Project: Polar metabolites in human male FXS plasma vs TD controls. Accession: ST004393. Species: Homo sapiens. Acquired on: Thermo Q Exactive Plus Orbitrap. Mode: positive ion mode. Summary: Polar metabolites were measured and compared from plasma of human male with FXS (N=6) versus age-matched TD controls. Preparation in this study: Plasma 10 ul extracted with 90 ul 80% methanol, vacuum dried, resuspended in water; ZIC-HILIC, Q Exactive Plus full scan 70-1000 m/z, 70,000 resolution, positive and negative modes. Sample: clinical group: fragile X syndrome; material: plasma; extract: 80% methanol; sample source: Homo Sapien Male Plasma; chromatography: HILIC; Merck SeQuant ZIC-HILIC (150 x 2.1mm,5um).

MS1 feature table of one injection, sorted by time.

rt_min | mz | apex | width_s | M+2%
1.90 | 89.842 | 4.3e5 | 16 | -
1.90 | 830.568 | 3.8e5 | 17 | -
1.90 | 537.414 | 3.1e5 | 11 | -
1.90 | 770.566 | 2.9e5 | 18 | -
1.90 | 758.511 | 2.7e5 | 14 | -
1.90 | 482.384 | 2.6e5 | 11 | -
1.90 | 433.367 | 2.4e5 | 11 | -
1.90 | 451.378 | 1.8e5 | 13 | -
1.90 | 244.190 | 1.8e5 | 11 | -
1.90 | 790.572 | 1.7e5 | 10 | -
1.90 | 820.583 | 1.6e5 | 13 | -
1.90 | 171.138 | 1.5e5 | 20 | -
1.90 | 278.219 | 1.4e5 | 13 | -
1.90 | 455.373 | 1.4e5 | 11 | -
1.90 | 508.399 | 1.3e5 | 10 | -
1.90 | 533.383 | 1.2e5 | 11 | -
1.90 | 424.363 | 1.2e5 | 14 | -
1.90 | 195.640 | 1.1e5 | 13 | -
1.90 | 393.298 | 9.6e4 | 13 | -
1.93 | 293.190 | 4.4e5 | 10 | -
1.93 | 399.250 | 3.7e5 | 11 | -
1.93 | 535.399 | 3.5e5 | 13 | -
1.93 | 449.362 | 3.5e5 | 17 | -
1.93 | 300.198 | 3.3e5 | 7 | -
1.93 | 353.195 | 2.6e5 | 14 | -
1.93 | 706.537 | 2.6e5 | 17 | -
1.93 | 149.096 | 2.4e5 | 10 | -
1.93 | 421.316 | 2.2e5 | 10 | -
1.93 | 86.728 | 1.9e5 | 11 | -
1.93 | 84.061 | 1.7e5 | 13 | -
1.93 | 526.410 | 1.6e5 | 14 | -
1.93 | 421.331 | 1.5e5 | 11 | -
1.93 | 153.127 | 1.5e5 | 13 | -
1.93 | 554.441 | 1.2e5 | 10 | -
1.93 | 429.336 | 1.1e5 | 13 | -
1.93 | 792.553 | 1.1e5 | 14 | -
1.93 | 189.891 | 1.0e5 | 10 | -
1.95 | 447.346 | 4.8e5 | 16 | 27
1.95 | 87.511 | 4.6e5 | 16 | -
1.95 | 87.287 | 4.0e5 | 10 | -
1.95 | 804.551 | 4.0e5 | 18 | -
1.95 | 491.372 | 3.4e5 | 13 | -
1.95 | 449.312 | 3.3e5 | 10 | -
1.95 | 584.261 | 3.3e5 | 11 | -
1.95 | 84.620 | 3.2e5 | 10 | -
1.95 | 221.153 | 3.0e5 | 14 | -
1.95 | 503.409 | 2.9e5 | 16 | -
1.95 | 746.603 | 2.9e5 | 18 | -
1.95 | 189.640 | 2.1e5 | 16 | -
1.95 | 437.326 | 2.0e5 | 16 | -
1.95 | 107.086 | 1.9e5 | 27 | -
1.95 | 510.415 | 1.8e5 | 11 | -
1.95 | 195.138 | 1.7e5 | 17 | -
1.95 | 489.357 | 1.6e5 | 11 | -
1.95 | 431.351 | 1.6e5 | 16 | -
1.95 | 480.368 | 1.6e5 | 7 | -
1.95 | 293.211 | 1.6e5 | 23 | -
1.95 | 439.341 | 1.6e5 | 13 | -
1.95 | 778.536 | 1.5e5 | 14 | -
1.95 | 499.269 | 1.4e5 | 10 | -
1.95 | 189.112 | 1.3e5 | 17 | -
1.95 | 445.331 | 1.3e5 | 13 | -
1.95 | 512.431 | 1.3e5 | 16 | -
1.95 | 501.284 | 1.3e5 | 10 | -
1.95 | 819.606 | 1.3e5 | 7 | -
1.95 | 419.315 | 1.2e5 | 16 | -
1.95 | 473.362 | 1.2e5 | 8 | -
1.95 | 453.357 | 1.2e5 | 8 | -
1.95 | 468.390 | 9.5e4 | 11 | -
1.95 | 380.336 | 9.3e4 | 11 | -
1.95 | 241.180 | 9.0e4 | 11 | -
1.95 | 87.622 | 8.8e4 | 11 | -
1.95 | 90.290 | 8.3e4 | 14 | -
1.97 | 329.232 | 4.2e5 | 8 | -
1.97 | 814.622 | 3.9e5 | 18 | -
1.97 | 463.341 | 3.5e5 | 13 | -
1.97 | 226.180 | 3.4e5 | 13 | -
1.97 | 665.245 | 3.3e5 | 16 | -
1.97 | 119.086 | 3.1e5 | 13 | -
1.97 | 769.555 | 3.0e5 | 13 | -
1.97 | 123.117 | 2.6e5 | 18 | -
1.97 | 121.101 | 2.4e5 | 18 | -
1.97 | 269.226 | 1.8e5 | 13 | -
1.97 | 209.153 | 1.8e5 | 18 | -
1.97 | 460.269 | 1.6e5 | 9 | -
1.97 | 125.096 | 1.5e5 | 16 | -
1.97 | 269.211 | 1.5e5 | 10 | -
1.97 | 115.075 | 1.5e5 | 21 | -
1.97 | 239.164 | 1.5e5 | 18 | -
1.97 | 137.096 | 1.4e5 | 11 | -
1.97 | 498.378 | 1.3e5 | 10 | -
1.97 | 313.237 | 1.2e5 | 16 | -
1.97 | 147.080 | 1.2e5 | 8 | -
1.97 | 343.199 | 1.1e5 | 9 | -
1.97 | 441.357 | 1.0e5 | 10 | -
1.97 | 135.080 | 9.8e4 | 11 | -
1.97 | 171.101 | 9.2e4 | 14 | -
1.97 | 114.055 | 8.5e4 | 9 | -
2.00 | 121.065 | 4.8e5 | 10 | -
2.00 | 267.122 | 4.3e5 | 10 | -
